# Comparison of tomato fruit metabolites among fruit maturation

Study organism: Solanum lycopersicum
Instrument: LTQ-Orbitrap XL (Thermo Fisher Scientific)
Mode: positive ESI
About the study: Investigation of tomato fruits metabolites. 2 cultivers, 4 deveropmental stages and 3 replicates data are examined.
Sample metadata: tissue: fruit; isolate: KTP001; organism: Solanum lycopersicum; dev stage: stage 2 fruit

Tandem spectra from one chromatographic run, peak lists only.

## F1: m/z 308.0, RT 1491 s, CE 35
307.9  79;
291.0  5;
290.0  11;
280.9  3;
279.9  100;
265.9  42;
244.9  10;
243.9  65;
209.0  7;
207.8  3;
201.9  16;
174.9  3

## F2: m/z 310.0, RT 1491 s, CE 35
309.9  69;
292.2  7;
281.9  100;
267.8  44;
247.0  3;
246.1  31;
245.1  6;
244.0  17;
210.8  2;
208.9  3;
208.0  4;
203.7  10;
202.0  4;
114.0  4

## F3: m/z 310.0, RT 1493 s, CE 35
309.9  78;
293.1  3;
292.1  8;
281.9  100;
267.8  43;
247.0  6;
245.9  37;
244.9  4;
244.0  17;
211.0  2;
208.0  3;
203.8  11;
201.9  6;
113.8  5

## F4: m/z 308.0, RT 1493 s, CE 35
307.9  76;
291.2  2;
290.3  11;
280.8  2;
279.9  100;
265.8  31;
245.0  9;
243.9  54;
209.0  4;
207.9  3;
201.8  16

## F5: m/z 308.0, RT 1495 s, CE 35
307.9  86;
290.9  4;
290.0  10;
280.9  3;
279.8  100;
266.6  2;
265.8  43;
245.0  11;
243.9  63;
209.1  6;
208.0  4;
201.9  14;
174.8  3

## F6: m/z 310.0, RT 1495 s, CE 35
309.9  76;
293.1  4;
292.1  9;
282.0  100;
267.8  42;
246.9  4;
246.0  33;
245.0  2;
243.9  17;
209.1  3;
207.9  3;
203.8  10;
201.8  4;
114.0  5

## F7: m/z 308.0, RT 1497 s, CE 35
307.9  80;
291.1  5;
290.0  9;
281.1  2;
280.0  100;
272.5  3;
265.9  46;
245.0  9;
243.9  57;
209.0  4;
208.0  4;
202.0  14;
180.1  3;
174.9  2

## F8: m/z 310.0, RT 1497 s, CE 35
309.9  79;
293.1  2;
292.0  8;
281.9  100;
267.9  39;
247.1  4;
245.9  39;
245.0  2;
244.0  18;
224.9  2;
210.0  2;
203.9  11;
201.9  4;
114.0  4

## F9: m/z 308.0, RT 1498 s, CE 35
307.9  87;
290.9  3;
290.0  10;
279.9  100;
265.8  41;
245.0  11;
243.9  57;
209.0  4;
208.0  3;
201.9  14;
174.8  3

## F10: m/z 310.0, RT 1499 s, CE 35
309.9  74;
292.1  7;
281.9  100;
269.0  3;
267.9  46;
247.0  5;
245.9  45;
245.1  3;
243.9  22;
209.9  3;
209.0  4;
203.9  10;
202.0  6;
114.0  3

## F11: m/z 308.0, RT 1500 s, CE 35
307.9  86;
291.0  4;
290.1  8;
279.9  100;
272.9  2;
271.9  2;
267.1  2;
266.0  43;
245.1  10;
243.9  61;
209.0  5;
207.9  4;
201.9  18;
174.9  2

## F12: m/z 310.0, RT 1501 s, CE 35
310.0  77;
293.0  2;
292.1  11;
281.9  100;
267.9  44;
265.2  2;
247.1  4;
245.9  41;
244.0  19;
225.0  2;
208.0  2;
203.9  7;
202.0  4;
114.0  3

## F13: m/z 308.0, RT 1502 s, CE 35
307.9  74;
291.0  2;
290.0  9;
281.0  3;
279.9  100;
273.0  3;
265.8  39;
245.0  8;
243.9  56;
209.1  5;
208.0  3;
201.9  15;
174.9  4

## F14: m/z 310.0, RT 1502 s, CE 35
309.9  77;
292.1  7;
281.9  100;
267.8  38;
247.0  5;
245.9  31;
245.1  4;
244.0  17;
211.0  2;
209.1  3;
203.9  13;
201.8  4;
176.9  2;
113.8  3

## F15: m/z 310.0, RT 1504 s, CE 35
310.0  88;
291.9  9;
281.9  100;
267.8  37;
265.0  3;
247.1  8;
245.9  36;
245.1  3;
243.9  21;
209.0  3;
208.0  3;
203.9  10;
201.9  4;
113.8  6

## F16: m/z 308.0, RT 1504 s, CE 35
308.0  92;
291.0  3;
290.0  8;
281.0  2;
279.9  100;
273.1  2;
265.9  46;
245.0  9;
243.9  58;
209.0  6;
207.9  4;
201.8  16;
180.0  2;
174.9  3

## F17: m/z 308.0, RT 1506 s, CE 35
308.0  82;
291.0  3;
290.0  9;
279.9  100;
272.5  3;
265.9  43;
248.0  2;
245.0  10;
243.9  62;
223.0  2;
209.0  5;
207.9  5;
201.8  19;
174.9  4

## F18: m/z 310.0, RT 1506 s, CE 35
310.0  81;
292.4  5;
281.9  100;
268.9  2;
267.9  36;
247.0  5;
245.9  39;
243.9  18;
209.0  4;
208.0  2;
204.0  8;
201.9  5;
177.0  2;
114.0  4

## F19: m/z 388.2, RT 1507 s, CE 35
370.0  2;
257.0  100

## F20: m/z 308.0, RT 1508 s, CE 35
308.0  77;
291.0  3;
290.1  10;
281.0  2;
280.0  100;
273.1  2;
266.0  36;
245.0  8;
243.9  58;
208.9  3;
208.0  6;
201.8  15;
174.9  3

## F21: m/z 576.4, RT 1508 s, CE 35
559.4  24;
558.3  100;
271.2  3;
253.1  9

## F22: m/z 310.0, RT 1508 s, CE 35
309.9  81;
293.0  2;
292.1  5;
281.9  100;
267.9  38;
247.0  6;
245.9  35;
245.1  4;
243.9  17;
208.9  5;
207.9  4;
203.9  10;
201.9  5;
113.9  3

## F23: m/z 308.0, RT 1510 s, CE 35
307.9  83;
291.1  7;
290.1  8;
279.9  100;
265.9  41;
245.0  9;
244.0  54;
209.0  3;
208.0  4;
202.0  15;
174.8  3

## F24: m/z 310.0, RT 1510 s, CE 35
309.9  81;
293.0  2;
292.0  6;
281.9  100;
267.9  39;
247.0  4;
245.9  36;
244.0  19;
239.9  2;
209.0  2;
208.0  2;
203.9  9;
202.0  5;
114.0  3

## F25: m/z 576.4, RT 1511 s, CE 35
576.3  2;
559.3  20;
558.3  100;
271.2  3;
253.1  8

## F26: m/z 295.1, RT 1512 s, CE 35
277.0  31;
258.9  100;
240.6  43;
239.6  5;
235.0  4;
223.0  8;
217.0  5;
162.8  20;
144.8  10;
132.9  4;
126.8  11;
122.9  4;
114.9  32;
96.9  10

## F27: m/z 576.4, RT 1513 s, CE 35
559.3  21;
558.4  100;
271.1  3;
253.1  8

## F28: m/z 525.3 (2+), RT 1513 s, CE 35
577.5  6;
576.4  100;
456.6  8;
414.2  20;
325.0  8;
294.9  8;
259.1  3

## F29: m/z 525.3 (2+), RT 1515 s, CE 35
969.1  2;
576.4  100;
520.0  3;
507.3  5;
467.5  3;
465.2  3;
456.7  12;
414.2  36;
413.3  2;
324.7  3;
295.1  13;
259.0  4

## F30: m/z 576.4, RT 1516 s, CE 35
559.4  18;
558.4  100;
271.1  3;
253.1  8

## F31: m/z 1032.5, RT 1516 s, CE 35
1016.5  11;
1015.5  100;
1014.7  27;
901.5  12;
900.7  5;
871.4  5;
577.3  9;
576.4  8;
558.3  3;
415.4  8;
414.3  12;
397.4  6;
396.3  5;
378.3  4

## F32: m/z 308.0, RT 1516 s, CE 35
307.9  84;
291.1  5;
289.9  10;
280.8  2;
279.9  100;
273.2  3;
265.9  43;
245.0  10;
244.0  57;
209.0  3;
207.9  4;
201.9  16;
180.0  2;
175.0  3

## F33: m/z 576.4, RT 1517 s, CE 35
559.4  17;
558.4  100;
271.2  3;
253.1  9

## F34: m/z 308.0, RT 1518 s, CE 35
307.9  86;
291.1  4;
290.1  5;
289.3  3;
281.0  3;
279.9  100;
273.1  2;
265.8  47;
245.0  9;
243.9  53;
209.0  5;
208.0  4;
201.9  15;
174.8  4

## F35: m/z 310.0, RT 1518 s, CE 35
309.9  89;
292.0  7;
282.0  100;
267.9  50;
247.0  7;
246.0  33;
245.1  2;
244.0  15;
207.9  3;
203.9  10;
201.8  6

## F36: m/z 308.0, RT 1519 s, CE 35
307.9  77;
291.1  4;
290.1  9;
280.9  2;
279.8  100;
272.9  3;
265.9  41;
245.0  7;
243.9  50;
209.0  3;
207.9  3;
201.8  17

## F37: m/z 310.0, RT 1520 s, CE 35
309.9  80;
292.1  7;
281.9  100;
267.8  43;
247.0  4;
246.0  36;
245.1  4;
243.9  21;
209.1  3;
208.1  3;
203.9  9;
201.9  5;
114.0  3

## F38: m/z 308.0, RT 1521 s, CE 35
307.9  82;
291.1  5;
290.2  10;
281.0  2;
279.9  100;
273.0  4;
265.8  39;
245.0  10;
243.9  58;
222.8  2;
209.0  6;
208.1  4;
201.9  14;
174.9  2

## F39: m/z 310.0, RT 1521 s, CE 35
309.9  82;
292.1  6;
281.9  100;
267.8  38;
246.9  3;
245.9  41;
244.0  19;
209.0  4;
208.0  3;
203.9  9;
201.9  7;
176.9  3;
113.9  2

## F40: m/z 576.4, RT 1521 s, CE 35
559.3  19;
558.4  100;
547.2  5;
433.2  8;
396.3  2;
271.1  5;
253.1  12

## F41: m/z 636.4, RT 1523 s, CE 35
618.4  3;
576.3  100;
547.3  7

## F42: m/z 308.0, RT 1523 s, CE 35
308.0  88;
291.0  6;
290.0  9;
289.3  2;
280.9  2;
279.9  100;
273.0  3;
265.8  41;
245.0  10;
243.9  60;
209.1  4;
208.0  4;
201.9  16;
175.0  3

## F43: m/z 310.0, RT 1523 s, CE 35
310.0  68;
292.1  7;
281.9  100;
267.8  41;
247.1  5;
245.9  41;
244.0  16;
209.0  4;
208.1  3;
203.9  9;
201.9  5;
113.9  4

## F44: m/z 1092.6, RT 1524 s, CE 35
1074.5  7;
1032.4  100

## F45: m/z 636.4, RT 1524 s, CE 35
618.4  3;
576.2  100;
547.2  6

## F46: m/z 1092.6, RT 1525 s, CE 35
1074.5  7;
1032.4  100

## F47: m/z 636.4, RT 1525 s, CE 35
619.4  4;
577.4  100;
576.7  17;
548.3  7

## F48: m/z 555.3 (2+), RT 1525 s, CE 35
1064.4  14;
636.4  100;
635.8  5;
583.3  3;
531.2  3;
474.3  20;
456.9  9;
455.6  4;
422.0  2;
324.8  8;
294.9  13;
259.0  2

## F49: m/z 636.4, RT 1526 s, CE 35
618.3  3;
576.4  100;
547.2  6

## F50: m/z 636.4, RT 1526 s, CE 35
619.3  5;
577.4  100;
576.7  18;
548.4  6

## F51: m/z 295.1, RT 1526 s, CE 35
276.9  13;
258.8  100;
240.8  41;
240.1  6;
239.5  4;
222.9  7;
216.8  4;
162.9  20;
144.9  14;
132.8  5;
126.8  10;
114.8  31;
96.9  9

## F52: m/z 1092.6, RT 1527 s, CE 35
1074.4  6;
1032.5  100

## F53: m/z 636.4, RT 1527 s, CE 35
618.4  4;
576.3  100;
547.3  6

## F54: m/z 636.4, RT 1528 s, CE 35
619.3  4;
577.3  100;
548.4  5

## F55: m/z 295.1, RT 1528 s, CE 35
277.0  13;
258.8  100;
240.8  45;
239.7  7;
237.0  2;
222.8  8;
216.8  5;
162.9  23;
144.9  11;
132.9  5;
126.9  11;
114.8  35;
96.8  9

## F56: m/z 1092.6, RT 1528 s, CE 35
1074.5  7;
1032.4  100

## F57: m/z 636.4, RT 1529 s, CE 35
618.3  3;
576.3  100;
547.3  7

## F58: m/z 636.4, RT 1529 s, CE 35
619.3  3;
577.3  100;
548.2  5

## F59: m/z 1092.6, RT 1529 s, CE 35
1074.5  6;
1032.4  100

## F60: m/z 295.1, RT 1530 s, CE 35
276.9  13;
258.8  100;
240.6  47;
239.4  5;
223.0  7;
216.8  4;
162.9  23;
144.9  14;
132.9  6;
126.9  10;
114.9  35;
96.9  8

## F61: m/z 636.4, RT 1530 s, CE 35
618.3  4;
576.3  100;
547.4  7

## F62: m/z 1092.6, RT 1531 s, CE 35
1074.5  7;
1032.4  100

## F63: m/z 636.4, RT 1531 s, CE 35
619.3  4;
577.3  100;
548.3  5

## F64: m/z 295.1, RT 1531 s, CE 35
276.9  13;
258.8  100;
240.7  48;
239.9  3;
239.3  4;
223.0  7;
216.8  4;
162.9  24;
144.9  13;
132.9  5;
126.9  10;
114.9  35;
96.9  8

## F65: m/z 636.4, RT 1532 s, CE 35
618.3  3;
576.3  100;
547.2  6

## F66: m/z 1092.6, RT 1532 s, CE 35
1074.4  7;
1032.4  100

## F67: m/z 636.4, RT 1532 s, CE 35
619.4  4;
577.2  100;
548.3  5

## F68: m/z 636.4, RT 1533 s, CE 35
618.4  3;
576.3  100;
547.3  6

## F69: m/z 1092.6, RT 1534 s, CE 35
1074.4  7;
1032.5  100

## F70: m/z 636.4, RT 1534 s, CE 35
619.5  3;
577.4  100;
576.6  14;
548.3  7

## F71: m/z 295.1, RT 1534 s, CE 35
276.9  20;
258.8  100;
240.6  44;
239.6  4;
238.9  3;
237.1  3;
223.0  8;
216.8  5;
162.9  21;
144.9  12;
132.9  6;
126.8  11;
114.8  33;
96.9  9

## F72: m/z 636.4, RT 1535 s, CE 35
618.4  3;
576.4  100;
547.3  6

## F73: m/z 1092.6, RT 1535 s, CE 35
1074.5  6;
1032.4  100

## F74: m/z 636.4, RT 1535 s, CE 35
619.4  4;
577.4  100;
576.7  19;
548.2  8

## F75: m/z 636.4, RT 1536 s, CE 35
618.3  4;
576.3  100;
547.4  6

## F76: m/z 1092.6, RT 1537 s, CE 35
1074.4  6;
1032.4  100

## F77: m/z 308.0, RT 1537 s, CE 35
307.9  89;
291.0  5;
290.0  8;
280.0  100;
265.9  41;
265.3  4;
245.0  9;
243.9  62;
209.0  4;
207.9  3;
201.9  15;
174.8  3

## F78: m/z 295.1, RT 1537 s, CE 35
277.0  38;
258.8  100;
250.1  4;
240.7  43;
237.1  5;
223.0  6;
216.9  7;
162.8  22;
145.0  10;
132.8  6;
126.9  9;
122.9  5;
114.9  26;
96.8  8

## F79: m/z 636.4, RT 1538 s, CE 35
618.4  3;
576.3  100;
547.3  6

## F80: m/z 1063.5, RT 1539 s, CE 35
1046.5  100;
902.6  7;
578.4  3;
560.3  3;
416.4  8;
398.4  5

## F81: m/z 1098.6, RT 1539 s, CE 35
1038.5  100;
914.2  33;
389.4  55

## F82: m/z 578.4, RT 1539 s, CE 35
561.5  24;
560.3  100;
416.3  4;
255.1  14

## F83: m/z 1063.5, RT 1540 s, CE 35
1046.5  100;
902.7  4;
578.4  3;
577.3  2;
560.5  3;
416.3  4;
398.3  4

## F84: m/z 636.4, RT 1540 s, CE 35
618.3  4;
576.3  100;
547.2  6

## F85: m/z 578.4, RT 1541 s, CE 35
561.4  19;
560.4  100;
416.3  3;
255.1  14

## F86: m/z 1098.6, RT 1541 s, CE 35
1079.0  72;
1037.6  81;
1032.4  59;
1017.3  77;
967.5  100;
936.4  72

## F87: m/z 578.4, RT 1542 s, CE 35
561.3  17;
560.4  100;
416.3  3;
255.1  14

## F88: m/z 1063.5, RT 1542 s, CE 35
1046.5  100;
1003.5  7;
1002.4  6;
902.5  8;
901.2  4;
739.2  3;
578.5  4;
577.3  4;
560.3  3;
416.3  6;
415.3  6;
398.3  5

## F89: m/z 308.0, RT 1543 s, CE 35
308.0  82;
291.0  4;
290.0  7;
279.9  100;
265.8  39;
245.0  8;
244.0  56;
209.1  3;
208.0  4;
201.9  16;
174.8  3

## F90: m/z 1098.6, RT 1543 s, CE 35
1038.6  100;
1037.4  61;
1019.7  44;
935.5  63;
882.5  50;
775.2  80;
662.1  33

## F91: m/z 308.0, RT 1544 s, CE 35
307.9  81;
291.0  4;
290.0  9;
279.9  100;
272.9  2;
265.8  49;
245.0  6;
244.0  59;
209.0  3;
208.0  4;
202.0  17;
174.9  5
